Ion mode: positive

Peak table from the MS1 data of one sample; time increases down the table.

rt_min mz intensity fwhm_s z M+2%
17.36 604.574 3.4e1 5 - -
17.36 564.541 3.2e1 4 - -
17.36 644.618 2.0e1 3 - -
17.36 173.086 1.2e1 4 - -
17.36 689.668 1.1e1 4 - -
17.36 257.137 7.1e0 6 - -
17.37 617.581 2.3e1 5 - -
17.37 587.534 1.8e1 3 - -
17.37 586.532 1.8e1 4 - -
17.37 597.506 1.2e1 4 - -
17.38 399.313 2.7e1 3 - -
17.38 692.705 2.0e1 4 - -
17.38 561.511 1.8e1 3 - -
17.38 656.601 1.7e1 8 - -
17.38 234.970 6.1e0 4 - -
17.39 690.688 2.4e1 5 - -
17.39 589.548 2.1e1 6 - -
17.39 534.511 2.0e1 4 - -
17.39 525.519 1.7e1 4 - -
17.39 130.157 5.1e0 4 - -
17.39 553.551 3.3e1 4 - -
17.39 538.527 3.0e1 3 - -
17.39 548.520 2.8e1 12 - -
17.39 536.528 2.7e1 5 - -
17.39 555.590 1.8e1 5 - -
17.40 593.587 2.7e1 10 - -
17.40 567.579 2.7e1 4 - -
17.40 129.990 2.6e1 10 - -
17.40 512.513 1.7e1 4 - -
17.40 509.488 1.4e1 6 - -
17.40 236.969 1.1e1 5 - -
17.40 543.472 9.1e0 5 - -
17.40 274.179 5.1e0 4 - -
17.41 540.550 2.9e1 4 - -
17.41 600.543 2.1e1 3 - -
17.42 565.562 3.1e1 5 - -
17.42 563.541 2.2e1 4 - -
17.42 598.632 2.0e1 4 - -
17.42 508.487 1.9e1 6 - -
17.42 720.736 1.0e1 4 - -
